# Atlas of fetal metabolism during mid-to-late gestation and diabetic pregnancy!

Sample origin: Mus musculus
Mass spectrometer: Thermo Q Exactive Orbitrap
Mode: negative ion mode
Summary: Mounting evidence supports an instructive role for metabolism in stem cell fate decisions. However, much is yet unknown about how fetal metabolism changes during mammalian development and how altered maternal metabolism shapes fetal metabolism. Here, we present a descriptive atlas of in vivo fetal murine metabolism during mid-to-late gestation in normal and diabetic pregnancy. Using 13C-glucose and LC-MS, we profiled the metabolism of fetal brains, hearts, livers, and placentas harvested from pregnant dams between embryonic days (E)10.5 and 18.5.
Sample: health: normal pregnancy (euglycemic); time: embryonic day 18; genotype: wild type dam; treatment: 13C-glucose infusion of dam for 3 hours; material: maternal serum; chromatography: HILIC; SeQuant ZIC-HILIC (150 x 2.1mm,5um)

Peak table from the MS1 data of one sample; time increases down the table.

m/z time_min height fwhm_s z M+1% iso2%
374.035 7.39 1.6e5 25 - - -
122.043 7.39 1.6e5 37 - - -
749.077 7.39 1.4e5 15 - - -
90.017 7.39 1.2e5 40 - - -
145.049 7.39 1.1e5 70 - - -
73.028 7.39 1.1e5 46 - - -
228.080 7.39 1.1e5 31 - - -
371.158 7.39 9.9e4 34 - - -
96.016 7.39 9.2e4 21 - - -
145.052 7.39 9.1e4 15 - - -
89.000 7.39 8.2e4 31 - - -
178.991 7.39 8.1e4 31 - - -
179.030 7.39 6.2e4 28 - - -
435.137 7.39 5.6e4 15 - - -
99.043 7.39 5.5e4 21 - - -
199.169 7.39 5.5e4 43 - - -
112.991 7.39 4.9e4 12 - - -
113.055 7.39 4.8e4 18 - - -
129.090 7.39 4.8e4 25 - - -
184.893 7.39 4.0e4 24 - - -
145.079 7.44 3.7e5 25 - - -
372.129 7.44 3.6e5 46 - - -
144.037 7.44 3.1e5 34 - - -
145.054 7.44 2.9e5 15 - - -
145.108 7.44 2.8e5 13 - - -
124.025 7.44 2.5e5 24 - - -
181.037 7.44 2.2e5 19 - - -
498.138 7.44 1.6e5 31 - - -
364.135 7.44 1.3e5 31 - - -
202.071 7.44 1.1e5 21 - - -
179.027 7.44 7.9e4 34 - - -
652.099 7.44 7.6e4 22 - - -
223.011 7.44 7.4e4 18 - - -
250.019 7.44 7.3e4 18 - - -
225.060 7.44 6.1e4 37 - - -
221.983 7.44 5.9e4 28 - - -
125.986 7.44 4.5e4 12 - - -
124.010 7.49 3.0e5 34 - - -
146.058 7.49 2.9e5 22 - - -
492.118 7.49 2.4e5 34 1 44 -
124.012 7.49 2.2e5 28 - - -
521.031 7.49 2.1e5 25 - - -
286.977 7.49 1.5e5 31 - - -
194.979 7.49 1.1e5 28 - - -
89.014 7.49 1.1e5 37 - - -
203.019 7.49 1.0e5 18 - - -
86.031 7.49 9.5e4 37 - - -
125.034 7.49 9.2e4 24 - - -
141.015 7.49 9.2e4 34 - - -
417.999 7.49 9.1e4 31 - - -
646.045 7.49 8.6e4 22 - - -
543.012 7.49 5.5e4 22 - - -
335.094 7.55 3.4e5 40 - - -
145.106 7.55 3.1e5 28 - - -
113.034 7.55 2.2e5 19 - - -
379.144 7.55 2.1e5 46 - - -
103.030 7.55 1.6e5 12 - - -
309.086 7.55 1.4e5 31 - - -
396.017 7.55 1.4e5 25 - - -
253.055 7.55 1.3e5 24 - - -
391.101 7.55 1.2e5 12 - - -
188.103 7.55 7.7e4 19 - - -
146.017 7.55 6.5e4 13 - - -
312.085 7.55 6.0e4 22 - - -
205.016 7.55 5.6e4 13 - - -
320.064 7.55 5.1e4 22 - - -
445.081 7.55 4.9e4 34 - - -
547.166 7.60 2.8e5 19 1 54 -
145.055 7.60 2.7e5 18 - - -
330.141 7.60 2.3e5 19 - - -
553.186 7.60 2.3e5 37 - - -
317.128 7.60 1.7e5 9 - - -
382.047 7.60 1.7e5 34 - - -
195.081 7.60 1.6e5 22 - - -
175.071 7.60 1.5e5 15 - - -
272.107 7.60 1.5e5 16 - - -
167.042 7.60 1.4e5 19 - - -
242.051 7.60 1.2e5 12 - - -
114.018 7.60 1.1e5 22 - - -
173.044 7.60 1.0e5 30 - - -
552.187 7.60 7.6e4 31 - - -
308.083 7.60 7.2e4 28 - - -
559.206 7.60 6.5e4 31 - - -
184.060 7.60 5.2e4 15 - - -
324.092 7.65 2.3e5 15 - - -
217.082 7.65 2.2e5 15 - - -
365.119 7.65 2.0e5 12 - - -
249.054 7.65 1.4e5 15 - - -
371.081 7.65 1.4e5 18 - - -
183.028 7.65 1.3e5 92 - - -
209.011 7.65 1.2e5 12 - - -
171.076 7.65 1.0e5 12 - - -
267.071 7.65 9.8e4 12 - - -
417.186 7.65 8.3e4 40 - - -
264.108 7.65 6.6e4 12 - - -
170.995 7.70 2.2e5 76 - - -
343.044 7.70 1.8e5 15 - - -
144.005 7.70 1.5e5 55 - - -
168.023 7.70 1.5e5 12 - - -
299.024 7.70 1.2e5 12 - - -
225.098 7.70 9.9e4 18 - - -
341.107 7.70 8.6e4 15 - - -
157.049 7.70 6.2e4 18 - - -
194.028 7.70 5.3e4 22 - - -
419.060 7.75 3.7e5 12 - - -
578.149 7.75 2.6e5 15 1 41 -
416.097 7.75 2.5e5 12 - - -
460.098 7.75 2.4e5 15 - - -
171.018 7.75 1.2e5 12 - - -
130.999 7.75 1.2e5 21 - - -
444.170 7.75 1.2e5 18 - - -
505.038 7.75 9.5e4 12 - - -
107.028 7.75 6.0e4 27 - - -
329.067 7.80 3.4e5 31 - - -
291.018 7.80 2.9e5 15 - - -
328.942 7.80 2.5e5 18 - - -
839.128 7.80 2.2e5 12 - - -
291.007 7.80 2.1e5 18 - - -
545.102 7.80 2.0e5 15 - - -
291.056 7.80 1.9e5 31 - - -
461.082 7.80 1.8e5 12 - - -
587.088 7.80 1.6e5 18 - - -
514.108 7.80 1.6e5 12 - - -
344.004 7.80 1.2e5 21 - - -
329.124 7.80 1.1e5 18 - - -
513.084 7.80 1.1e5 21 - - -
155.045 7.80 6.3e4 15 - - -
164.039 7.85 3.8e5 18 - - -
291.149 7.85 3.2e5 24 - - -
616.095 7.85 2.7e5 18 1 40 -
462.066 7.85 2.6e5 18 - - -
164.022 7.85 2.4e5 21 - - -
311.018 7.85 2.3e5 15 - - -
71.455 7.85 1.7e5 19 - - -
90.970 7.85 1.7e5 24 - - -
244.963 7.85 1.1e5 123 - - -
80.231 7.85 9.0e4 12 - - -
203.103 7.85 6.0e4 31 - - -
114.054 7.85 6.0e4 28 - - -
72.771 7.90 3.7e5 31 - - -
80.120 7.90 3.4e5 15 - - -
169.975 7.90 3.3e5 21 - - -
725.058 7.90 3.1e5 18 - - -
168.005 7.90 3.1e5 18 - - -
663.058 7.90 3.1e5 18 - - -
123.042 7.90 2.8e5 25 - - -
329.531 7.90 2.5e5 18 - - -
438.066 7.90 2.1e5 19 - - -
273.072 7.90 2.0e5 31 - - -
244.000 7.90 1.7e5 21 - - -
284.032 7.90 1.7e5 18 - - -
981.114 7.90 1.5e5 12 - - -
493.114 7.90 1.4e5 15 - - -
823.151 7.90 1.3e5 22 - - -
369.060 7.90 1.0e5 31 - - -
187.071 7.90 9.5e4 25 - - -
125.985 7.90 9.1e4 21 - - -
73.229 7.90 8.6e4 18 - - -
140.001 7.90 8.2e4 18 - - -
269.009 7.90 7.7e4 22 - - -
681.047 7.90 7.0e4 18 - - -
77.296 7.90 6.5e4 21 - - -
159.112 7.90 5.3e4 31 - - -
496.042 7.95 3.7e5 22 - - -
163.983 7.95 3.6e5 18 2 30 -
156.072 7.95 3.5e5 15 - - -
164.019 7.95 3.4e5 21 - - -
816.095 7.95 3.2e5 15 2 77 -
583.172 7.95 3.0e5 31 1 38 -
166.508 7.95 2.9e5 24 - - -
163.980 7.95 2.7e5 18 - - -
155.968 7.95 2.7e5 22 2 20 -
291.012 7.95 2.6e5 37 - - -
321.041 7.95 2.2e5 15 - - -
808.106 7.95 2.2e5 22 2 118 -
248.017 7.95 1.9e5 22 - - -
247.016 7.95 1.5e5 18 - - -
459.120 7.95 1.3e5 22 - - -
156.008 7.95 1.1e5 24 - - -
71.567 7.95 1.1e5 15 - - -
164.455 7.95 1.0e5 18 - - -
272.032 7.95 9.8e4 22 - - -
86.023 7.95 7.2e4 28 - - -
184.932 7.95 5.5e4 155 - - -
957.147 8.00 3.4e5 24 1 65 58
605.141 8.00 3.1e5 22 1 41 -
313.076 8.00 2.8e5 19 - - -
313.016 8.00 2.4e5 24 - - -
313.126 8.00 2.0e5 18 - - -
647.082 8.00 1.9e5 25 1 42 -
313.092 8.00 1.8e5 22 - - -
183.991 8.00 1.4e5 24 - - -
145.538 8.00 1.4e5 25 - - -
600.115 8.00 1.2e5 24 - - -
253.031 8.00 1.2e5 28 - - -
662.068 8.00 1.1e5 19 - - -
182.899 8.00 1.0e5 68 - - -
247.517 8.00 8.9e4 18 - - -
91.243 8.00 7.3e4 28 - - -
166.028 8.00 7.2e4 16 - - -
256.054 8.00 6.7e4 19 - - -
335.033 8.05 3.6e5 53 - - -
146.044 8.05 3.4e5 28 - - -
155.970 8.05 3.3e5 16 2 16 -
504.124 8.05 3.0e5 19 - - -
291.114 8.05 2.8e5 31 - - -
156.015 8.05 2.7e5 16 - - -
78.263 8.05 2.4e5 24 - - -
495.039 8.05 2.3e5 16 - - -
329.107 8.05 1.9e5 13 - - -
163.990 8.05 1.5e5 22 - - -
88.039 8.05 1.4e5 22 - - -
222.483 8.05 1.4e5 57 - - -
268.054 8.05 1.0e5 19 - - -
110.007 8.05 9.1e4 19 - - -
315.107 8.05 8.9e4 16 - - -
244.058 8.05 8.9e4 22 - - -
143.081 8.05 8.0e4 31 - - -
635.099 8.11 2.8e5 19 2 127 -
488.146 8.11 2.2e5 19 1 41 -
800.118 8.11 1.7e5 16 - - -
801.118 8.11 1.6e5 19 - - -
313.022 8.11 1.3e5 19 - - -
156.035 8.11 1.2e5 22 - - -
942.171 8.11 1.2e5 12 - - -
793.131 8.11 9.2e4 19 - - -
153.997 8.11 9.0e4 19 - - -
74.023 8.11 5.5e4 34 - - -
166.021 8.16 3.8e5 28 2 14 -
312.998 8.16 2.3e5 16 - - -
160.060 8.16 1.9e5 19 - - -
312.974 8.16 1.7e5 22 - - -
941.168 8.16 1.2e5 16 - - -
627.611 8.16 5.1e4 15 - - -
157.049 8.16 4.2e4 48 - - -
146.023 8.16 4.2e4 93 - - -
818.183 8.16 3.5e4 15 - - -
341.998 8.21 2.4e5 22 - - -
182.989 8.21 1.3e5 89 - - -
667.054 8.21 9.3e4 22 - - -
649.092 8.21 7.2e4 44 - - -
286.002 8.21 5.6e4 16 - - -
315.099 8.21 5.5e4 16 - - -
265.007 8.21 4.8e4 16 - - -
314.891 8.21 3.4e4 38 - - -
142.049 8.21 3.3e4 83 - - -
257.035 8.21 2.9e4 12 - - -
176.992 8.26 3.1e5 19 2 17 -
607.129 8.26 2.5e5 25 - - -
159.028 8.26 2.0e5 22 - - -
182.935 8.26 1.5e5 25 - - -
263.009 8.26 1.2e5 22 - - -
668.054 8.26 7.8e4 22 - - -
669.052 8.26 6.6e4 19 1 58 -
666.052 8.26 6.6e4 16 - - -
177.039 8.26 6.5e4 54 - - -
149.034 8.26 6.4e4 9 - - -
683.033 8.26 6.3e4 22 - - -
176.495 8.26 4.9e4 16 - - -
655.074 8.26 4.2e4 12 - - -
685.031 8.26 3.8e4 16 - - -
663.562 8.26 2.4e4 13 - - -
224.022 8.31 3.1e5 22 - - -
177.991 8.31 2.1e5 22 - - -
463.095 8.31 1.3e5 16 - - -
255.046 8.31 9.7e4 22 - - -
682.032 8.31 5.4e4 13 - - -
306.999 8.31 3.5e4 13 - - -
979.126 8.31 3.1e4 28 - - -
173.008 8.36 2.7e5 28 1 18 -
429.967 8.36 1.0e5 69 - - -
483.108 8.36 8.4e4 28 - - -
96.976 8.36 8.0e4 57 - - -
547.136 8.36 6.9e4 22 - - -
190.949 8.36 4.8e4 35 - - -
341.108 8.36 4.8e4 28 - - -
182.929 8.36 4.1e4 31 - - -
485.065 8.36 4.1e4 19 - - -
168.048 8.36 3.9e4 86 - - -
664.061 8.36 3.6e4 19 - - -
130.997 8.36 3.5e4 32 - - -
243.507 8.36 2.7e4 42 - - -
152.034 8.36 2.7e4 81 - - -
208.045 8.36 2.1e4 22 - - -
112.039 8.42 2.2e5 25 - - -
85.028 8.42 1.9e5 35 - - -
313.004 8.42 1.7e5 38 - - -
182.937 8.42 1.5e5 28 - - -
190.016 8.42 1.3e5 25 - - -
505.078 8.42 7.7e4 31 1 39 -
190.989 8.42 6.5e4 28 - - -
147.009 8.42 5.7e4 19 - - -
563.113 8.42 5.4e4 19 - - -
191.087 8.42 5.2e4 25 - - -
216.069 8.42 5.1e4 25 - - -
678.036 8.42 5.1e4 19 - - -
501.119 8.42 4.8e4 19 - - -
197.039 8.42 4.6e4 25 - - -
363.032 8.42 4.3e4 16 - - -
337.040 8.42 4.3e4 28 - - -
312.007 8.42 3.9e4 25 - - -
381.042 8.42 3.8e4 16 - - -
122.023 8.42 3.8e4 28 - - -
129.002 8.42 3.7e4 25 - - -
217.015 8.42 3.2e4 29 - - -
94.969 8.42 3.1e4 64 - - -
205.158 8.42 2.8e4 68 - - -
213.077 8.42 2.7e4 65 - - -
285.988 8.42 2.5e4 19 - - -
124.039 8.42 1.9e4 65 - - -
87.007 8.47 3.7e5 31 - - -
383.045 8.47 3.6e5 19 1 20 -
419.066 8.47 3.4e5 22 1 19 9
111.007 8.47 2.8e5 31 1 13 -
165.039 8.47 1.9e5 35 - - -
294.992 8.47 1.7e5 31 - - -
210.027 8.47 1.3e5 25 - - -
99.007 8.47 1.2e5 35 - - -
194.028 8.47 1.1e5 28 - - -
521.055 8.47 8.3e4 31 - - -
166.013 8.47 8.0e4 22 - - -
120.011 8.47 5.8e4 35 - - -
83.012 8.47 5.1e4 31 - - -
293.997 8.47 4.6e4 25 - - -
677.037 8.47 4.5e4 19 - - -
212.039 8.47 3.8e4 26 - - -
182.974 8.47 3.7e4 77 - - -
260.022 8.47 3.7e4 22 - - -
94.981 8.47 2.8e4 19 - - -
203.066 8.47 2.8e4 22 - - -
175.023 8.47 2.8e4 32 - - -
426.021 8.47 2.4e4 13 - - -
355.051 8.47 2.1e4 16 - - -
137.024 8.47 2.1e4 68 - - -
390.980 8.52 1.5e5 29 - - -
372.969 8.52 1.1e5 29 - - -
428.967 8.52 8.4e4 51 - - -
191.046 8.52 6.1e4 35 - - -
73.028 8.52 6.0e4 54 - - -
147.047 8.52 5.7e4 53 - - -
364.984 8.52 5.1e4 26 - - -
150.038 8.52 4.1e4 28 - - -
146.981 8.52 4.1e4 32 - - -
389.983 8.52 4.1e4 25 - - -
569.052 8.52 4.0e4 19 - - -
553.074 8.52 3.8e4 22 - - -
258.037 8.52 3.6e4 16 - - -
96.008 8.52 3.4e4 84 - - -
129.033 8.52 3.4e4 19 - - -
371.973 8.52 3.1e4 19 - - -
94.989 8.52 3.1e4 84 - - -
368.984 8.52 2.5e4 19 - - -
196.053 8.52 1.8e4 19 - - -
182.991 8.57 1.3e5 32 - - -
681.046 8.57 4.3e4 28 - - -
174.050 8.57 3.6e4 19 - - -
251.003 8.57 3.4e4 16 - - -
105.036 8.57 3.2e4 35 - - -
468.957 8.57 3.0e4 22 - - -
563.184 8.57 2.9e4 13 - - -
545.174 8.57 2.9e4 16 - - -
461.080 8.57 2.7e4 19 - - -
328.980 8.57 2.4e4 19 - - -
171.040 8.57 2.4e4 13 - - -
353.148 8.62 2.6e5 29 - - -
185.075 8.62 1.2e5 32 - - -
665.070 8.62 1.1e5 50 1 38 -
253.049 8.62 7.1e4 22 - - -
352.145 8.62 4.6e4 25 - - -
540.116 8.62 4.0e4 29 - - -
391.002 8.62 3.7e4 13 - - -
168.989 8.62 3.7e4 16 - - -
524.138 8.62 3.6e4 41 - - -
259.012 8.62 3.3e4 29 - - -
758.000 8.62 2.9e4 26 - - -
489.561 8.62 2.8e4 19 - - -
467.956 8.62 2.8e4 19 - - -
229.092 8.62 2.2e4 16 - - -
667.206 8.62 2.2e4 19 - - -
527.059 8.62 2.0e4 19 - - -
335.137 8.62 2.0e4 13 - - -
261.072 8.68 2.6e5 23 1 10 -
136.990 8.68 2.4e5 19 - - -
398.129 8.68 1.7e5 19 1 15 -
182.954 8.68 9.7e4 61 - - -
336.035 8.68 6.0e4 44 - - -
382.994 8.68 5.4e4 22 - - -
375.026 8.68 4.7e4 19 - - -
198.953 8.68 4.4e4 26 - - -
229.046 8.68 4.1e4 19 - - -
650.094 8.68 3.6e4 35 - - -
184.951 8.68 3.4e4 77 - - -
399.022 8.68 3.2e4 13 - - -
184.953 8.68 2.8e4 16 - - -
138.986 8.68 2.7e4 19 - - -
172.956 8.73 7.7e4 22 - - -
239.033 8.73 4.4e4 16 - - -
122.966 8.73 4.4e4 13 - - -
260.088 8.73 3.4e4 23 - - -
430.986 8.73 3.0e4 16 - - -
